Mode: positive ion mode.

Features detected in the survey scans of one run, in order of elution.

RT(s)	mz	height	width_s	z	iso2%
297	515.149	5.3e1	3	-	-
297	207.063	5.0e1	2	-	-
297	595.168	4.7e1	8	-	-
297	111.017	4.2e1	18	-	-
297	677.209	1.4e1	2	-	-
298	130.966	5.4e1	21	-	-
298	433.076	2.4e1	5	-	-
298	495.128	1.7e1	3	-	-
298	582.146	1.5e1	4	-	-
298	567.167	3.9e1	5	-	-
298	355.115	2.5e1	4	-	-
298	273.162	2.0e1	6	-	-
299	182.189	5.0e1	3	-	-
299	700.192	4.2e1	4	-	-
300	102.012	1.1e1	9	-	-
300	595.156	5.6e1	6	-	-
300	115.959	1.1e1	5	-	-
301	110.023	1.3e1	5	-	-
301	111.987	2.3e1	8	-	-
301	516.184	1.0e1	2	-	-
302	546.114	2.6e1	4	-	-
303	733.133	1.5e1	3	-	-
303	100.507	1.4e1	11	-	-
303	570.312	1.1e1	4	-	-
304	139.977	1.4e1	5	-	-
304	171.989	1.3e1	3	-	-
304	596.283	1.1e1	3	-	-
304	117.937	1.0e1	8	-	-
305	114.968	9.1e0	3	-	-
305	347.067	1.3e1	4	-	-
306	186.954	4.0e1	10	-	-
306	112.016	1.8e1	17	-	-
307	478.110	2.1e1	4	-	-
308	569.180	5.5e1	3	-	-
308	111.980	1.4e1	5	-	-
308	154.985	9.1e0	5	-	-
309	788.205	4.4e1	4	1	-
311	594.264	3.1e1	7	-	-
311	187.953	9.1e0	6	-	-
312	130.966	5.3e1	14	-	-
312	115.963	1.5e1	15	-	-
313	111.019	4.2e1	7	-	-
313	503.181	1.6e1	3	-	-
313	142.974	8.2e0	3	-	-
314	169.972	1.5e1	5	-	-
314	139.984	1.2e1	4	-	-
314	209.148	3.2e1	4	-	-
314	393.187	1.9e1	4	-	-
315	105.033	2.2e1	3	-	-
315	112.958	1.8e1	5	-	-
315	110.019	1.5e1	7	-	-
316	891.167	3.1e1	3	-	-
316	112.016	1.5e1	6	-	-
316	114.970	1.1e1	3	-	-
316	787.205	1.1e1	3	-	-
317	141.959	4.1e1	19	-	-
317	158.004	1.8e1	15	-	-
317	550.242	1.4e1	3	-	-
317	117.952	8.5e0	4	-	-
317	829.182	3.9e1	5	-	-
318	829.171	4.5e1	4	-	-
318	1007.233	4.2e1	3	-	-
318	157.997	1.3e1	5	-	-
318	590.072	3.7e1	3	-	-
318	525.119	3.4e1	4	-	-
318	633.070	2.9e1	4	-	-
318	758.206	2.5e1	4	-	-
318	586.096	1.0e1	4	-	-
319	522.243	5.9e1	5	-	-
319	757.180	5.4e1	4	-	-
319	117.933	1.1e1	5	-	-
320	301.072	3.2e1	4	-	-
320	562.042	1.1e1	3	-	-
320	846.202	2.9e1	3	-	-
321	393.185	4.5e1	3	-	-
321	815.194	2.2e1	3	-	-
321	100.506	1.3e1	7	-	-
322	159.965	1.7e1	4	-	-
322	130.005	1.0e1	5	-	-
323	115.966	1.8e1	21	-	-
323	186.956	3.6e1	3	-	-
323	117.940	1.7e1	5	-	-
324	520.229	3.3e1	7	-	-
324	185.112	1.5e1	4	-	-
324	143.956	1.0e1	6	-	-
324	156.966	1.2e1	10	-	-
325	114.966	1.1e1	7	-	-
326	145.926	1.9e1	4	-	-
326	157.999	1.7e1	8	-	-
326	100.505	1.4e1	5	-	-
326	684.178	1.0e1	4	-	-
327	520.219	3.1e1	6	-	-
328	110.018	1.5e1	8	-	-
330	130.966	6.2e1	21	-	-
330	744.179	1.3e1	7	-	-
330	154.989	1.1e1	7	-	-
331	494.138	6.3e1	4	-	-
331	114.969	1.0e1	4	-	-
331	772.199	2.7e1	3	-	-
333	169.976	2.0e1	5	-	-
333	182.968	1.5e1	6	-	-
333	742.112	8.1e0	5	-	-
335	111.978	2.3e1	5	-	-
335	236.944	1.1e1	5	-	-
335	117.958	1.0e1	4	-	-
336	835.261	1.3e1	5	-	-
339	719.213	6.1e1	3	1	-
339	159.965	1.1e1	5	-	-
340	563.284	1.1e1	4	-	-
341	111.982	2.5e1	4	-	-
342	567.163	2.8e1	3	-	-
342	741.196	3.8e1	4	-	-
343	130.963	5.1e1	2	-	-
343	112.955	1.2e1	6	-	-
343	493.123	2.7e1	9	-	-
343	742.171	2.3e1	4	-	-
343	110.017	2.2e1	16	-	-
343	182.977	1.0e1	4	-	-
344	579.131	3.5e1	3	-	-
344	112.015	2.4e1	22	-	-
344	143.955	9.1e0	8	-	-
345	142.959	9.1e0	3	-	-
347	331.076	2.5e1	4	-	-
349	666.215	2.1e1	4	-	-
349	114.969	1.4e1	10	-	-
350	186.955	5.1e1	27	-	-
350	128.951	6.8e1	28	-	-
350	159.964	1.6e1	3	-	-
351	141.957	4.3e1	13	-	-
351	139.989	1.2e1	6	-	-
352	100.507	1.5e1	16	-	-
352	117.934	1.0e1	3	-	-
352	143.958	1.0e1	3	-	-
353	154.991	1.4e1	5	-	-
355	139.036	2.5e1	4	-	-
355	233.983	1.3e1	4	-	-
356	171.992	1.4e1	5	-	-
357	112.955	1.6e1	5	-	-
359	145.928	1.7e1	8	-	-
359	154.989	1.2e1	2	-	-
360	745.210	1.7e1	3	-	-
360	112.016	2.7e1	18	-	-
361	111.982	2.0e1	6	-	-
361	110.014	1.7e1	9	-	-
361	112.959	1.7e1	4	-	-
362	143.957	1.4e1	3	-	-
362	114.968	1.8e1	6	-	-
362	182.973	1.7e1	5	-	-
362	171.986	1.1e1	5	-	-
363	236.938	9.3e0	3	-	-
364	775.206	3.7e1	3	1	-
364	111.518	1.3e1	4	-	-
366	158.002	1.6e1	7	-	-
366	141.960	3.9e1	6	-	-
366	115.964	2.1e1	7	-	-
367	112.013	2.9e1	19	-	-
367	100.506	1.5e1	13	-	-
368	154.989	1.3e1	5	-	-
368	130.966	6.4e1	18	-	-
368	141.957	2.9e1	5	-	-
369	117.938	1.3e1	5	-	-
370	149.953	1.2e1	3	-	-
371	145.932	2.7e1	9	-	-
371	111.980	1.8e1	5	-	-
371	115.961	1.6e1	13	-	-
372	112.517	8.1e0	3	-	-
374	823.323	2.3e1	5	-	-
374	110.019	2.0e1	14	-	-
374	159.961	1.5e1	9	-	-
374	171.995	1.3e1	5	-	-
374	141.960	3.8e1	3	-	-
374	114.971	1.6e1	5	-	-
375	115.966	1.7e1	3	-	-
375	112.957	1.5e1	3	-	-
376	241.879	1.1e1	6	-	-
376	689.194	2.7e1	7	-	-
377	287.051	4.4e1	4	-	-
377	186.956	5.1e1	10	-	-
378	141.962	4.5e1	5	-	-
378	158.000	1.7e1	3	-	-
379	430.128	4.7e1	3	-	-
380	110.016	1.9e1	11	-	-
380	149.951	1.2e1	6	-	-
380	145.928	1.8e1	12	-	-
380	184.982	8.5e0	4	-	-
381	182.977	1.6e1	4	-	-
383	156.963	1.4e1	5	-	-
385	117.931	8.2e0	13	-	-
385	547.278	2.0e1	3	-	-
385	158.000	1.4e1	4	-	-
386	111.983	2.2e1	12	-	-
386	156.966	1.5e1	4	-	-
386	186.959	5.2e1	10	-	-
386	159.962	1.6e1	5	-	-
386	111.520	9.1e0	6	-	-
387	128.951	6.0e1	11	-	-
388	117.956	1.3e1	4	-	-
388	115.964	1.8e1	16	-	-
388	143.955	1.1e1	5	-	-
389	154.990	1.2e1	8	-	-
389	112.013	3.5e1	5	-	-
390	110.014	1.8e1	4	-	-
390	126.965	9.1e0	4	-	-
390	111.987	1.9e1	4	-	-
390	114.972	1.4e1	6	-	-
391	241.883	1.7e1	3	-	-
391	171.988	1.7e1	9	-	-
392	186.955	5.2e1	13	-	-
392	100.507	1.7e1	32	-	-
392	139.991	1.2e1	10	-	-
392	165.976	9.1e0	3	-	-
393	145.927	2.0e1	4	-	-
393	141.958	4.6e1	19	-	-
394	159.965	1.8e1	5	-	-
395	114.967	1.3e1	4	-	-
396	112.960	1.9e1	9	-	-
399	128.952	6.7e1	9	-	-
399	171.989	1.7e1	6	-	-
399	141.956	4.0e1	4	-	-
399	110.015	2.0e1	7	-	-
400	117.932	1.1e1	5	-	-
400	126.961	9.1e0	3	-	-
401	114.968	1.7e1	5	-	-
401	139.988	1.8e1	7	-	-
403	158.005	1.8e1	2	-	-
403	171.993	1.2e1	4	-	-
405	156.969	2.1e1	5	-	-
405	186.958	5.8e1	3	-	-
406	126.960	1.1e1	3	-	-
407	159.960	1.5e1	5	-	-
407	241.885	1.1e1	5	-	-
409	186.953	5.5e1	6	-	-
409	156.964	1.7e1	5	-	-
409	285.162	1.1e1	4	-	-
409	113.015	1.0e1	9	-	-
410	171.990	1.2e1	5	-	-
411	258.881	1.3e1	6	-	-
413	169.977	1.9e1	4	-	-
414	110.016	2.5e1	21	-	-
414	139.987	1.8e1	7	-	-
414	158.001	1.6e1	4	-	-
416	111.985	2.0e1	6	-	-
416	117.958	1.0e1	7	-	-
417	112.956	1.9e1	6	-	-
418	156.961	1.2e1	7	-	-
418	111.514	1.0e1	5	-	-
420	100.506	2.0e1	9	-	-
420	159.971	1.2e1	8	-	-
420	154.993	1.2e1	4	-	-
422	149.956	8.1e0	3	-	-
423	141.959	4.1e1	5	-	-
425	117.936	1.3e1	5	-	-
425	114.968	1.3e1	6	-	-
426	271.187	2.2e1	4	-	-
426	130.967	6.4e1	5	-	-
426	169.974	2.0e1	3	-	-
426	111.516	1.1e1	8	-	-
428	141.955	3.6e1	3	-	-
428	528.160	3.4e1	3	-	-
429	159.964	1.6e1	5	-	-
429	302.066	1.1e1	4	-	-
429	257.186	2.9e1	4	-	-
429	713.360	2.8e1	4	-	-
429	149.129	2.5e1	6	-	-
429	100.507	2.0e1	31	-	-
429	235.170	1.6e1	5	-	-
429	143.957	1.5e1	7	-	-
430	383.150	5.5e1	5	-	-
430	159.116	2.4e1	4	-	-
430	267.059	2.0e1	5	-	-
430	133.102	1.1e1	5	-	-
430	352.220	5.3e1	4	-	-
430	266.059	4.6e1	6	-	-
430	382.144	1.1e1	3	-	-
431	156.970	1.3e1	4	-	-
432	158.007	1.8e1	5	-	-
432	497.136	3.2e1	4	-	-
433	115.965	1.9e1	5	-	-
435	112.957	2.0e1	3	-	-
435	100.510	1.8e1	3	-	-
435	149.955	9.1e0	6	-	-
435	154.984	1.6e1	4	-	-
436	171.993	2.1e1	7	-	-
436	159.965	1.7e1	7	-	-
436	111.982	2.7e1	19	-	-
437	115.961	1.7e1	6	-	-
437	141.958	4.9e1	12	-	-
437	111.518	1.3e1	4	-	-
438	186.956	6.0e1	15	-	-
438	114.965	1.7e1	6	-	-
438	117.936	1.1e1	6	-	-
439	140.993	1.2e1	13	-	-
440	115.964	2.0e1	10	-	-
440	114.969	1.5e1	15	-	-
441	128.951	6.7e1	50	-	-
441	158.007	1.8e1	5	-	-
443	130.006	9.1e0	3	-	-
444	111.979	2.5e1	7	-	-
444	432.107	1.2e1	4	-	-
445	159.962	1.5e1	7	-	-
445	154.984	1.4e1	4	-	-
445	126.956	1.1e1	4	-	-
445	186.953	5.5e1	14	-	-
445	141.958	4.5e1	20	-	-
446	241.892	1.4e1	4	-	-
446	258.884	1.1e1	6	-	-
449	145.931	2.2e1	7	-	-
450	130.008	9.1e0	4	-	-
450	156.965	1.3e1	8	-	-
451	251.126	1.9e1	4	-	-
451	165.125	5.4e1	5	-	-
451	147.115	5.1e1	4	1	-
451	323.079	5.0e1	5	-	-
451	184.976	1.2e1	4	-	-
451	171.986	1.2e1	3	-	-
451	142.958	8.4e0	4	-	-
453	111.980	2.2e1	4	-	-
453	154.992	1.4e1	4	-	-
453	169.975	1.7e1	5	-	-
454	211.140	1.2e1	3	-	-
454	183.136	8.1e0	7	-	-
455	149.132	3.7e1	7	-	-
455	366.144	6.3e1	3	-	-
455	143.958	2.1e1	5	-	-
456	385.168	4.3e1	9	-	-
456	296.232	3.2e1	4	-	-
456	389.172	1.7e1	5	-	-
456	384.162	1.2e1	6	-	-
456	100.504	1.6e1	4	-	-
456	156.968	1.2e1	8	-	-
457	112.963	1.6e1	4	-	-
457	171.103	8.1e0	4	-	-
458	278.213	1.8e1	4	-	-
458	241.886	1.6e1	3	-	-
458	111.518	1.4e1	5	-	-
459	309.157	1.3e1	4	-	-
460	599.305	2.7e1	4	-	-
460	114.965	1.1e1	4	-	-
461	239.064	1.8e1	3	-	-
461	121.100	1.1e1	6	-	-
461	237.145	4.9e1	4	-	-
461	273.077	2.7e1	5	-	-
461	133.097	2.5e1	6	-	-
461	280.091	1.9e1	4	-	-
461	297.099	1.0e1	4	-	-
462	271.085	5.9e1	4	-	-
462	485.234	3.2e1	3	-	-
462	105.070	9.9e0	6	-	-
462	119.085	2.1e1	4	-	-
462	114.971	1.2e1	5	-	-
462	157.077	9.6e0	6	-	-
463	145.923	1.3e1	5	-	-
464	271.082	4.8e1	4	-	-
464	139.979	1.0e1	3	-	-
465	162.133	2.3e1	2	-	-
465	110.017	2.0e1	4	-	-
466	117.938	1.0e1	5	-	-
467	258.883	9.1e0	5	-	-
467	143.955	1.7e1	4	-	-
467	112.514	1.1e1	4	-	-
468	100.507	2.4e1	12	-	-
468	115.961	1.9e1	8	-	-
469	159.962	1.8e1	7	-	-
469	184.987	1.5e1	4	-	-
469	140.957	1.1e1	5	-	-
470	139.983	1.4e1	4	-	-
470	114.969	1.7e1	4	-	-
471	241.883	1.7e1	7	-	-
471	130.965	6.7e1	50	-	-
471	186.956	6.7e1	24	-	-
471	145.930	1.9e1	6	-	-
472	111.980	2.6e1	8	-	-
472	112.951	1.9e1	5	-	-
472	117.955	1.1e1	5	-	-
472	303.882	1.1e1	3	-	-
473	141.959	5.0e1	29	-	-
474	112.967	1.3e1	4	-	-
475	258.888	1.7e1	7	-	-
475	257.220	1.0e1	4	-	-
475	143.960	1.5e1	5	-	-
476	100.008	1.0e1	5	-	-
476	567.309	3.8e1	4	-	-
476	301.245	2.2e1	5	-	-
476	102.026	8.8e0	5	-	-
478	145.930	2.1e1	4	-	-
478	283.240	1.0e1	5	-	-
478	111.515	1.1e1	5	-	-
479	142.971	1.1e1	8	-	-
480	638.225	2.0e1	4	-	-
480	130.002	8.7e0	7	-	-
480	112.513	8.1e0	4	-	-
481	111.519	1.2e1	10	-	-
482	100.506	2.2e1	6	-	-
482	117.954	1.4e1	4	-	-
483	114.970	1.9e1	8	-	-
484	115.966	2.9e1	10	-	-
484	157.083	1.1e1	3	-	-
484	117.930	8.2e0	5	-	-
486	112.956	2.4e1	10	-	-
486	100.507	2.3e1	8	-	-
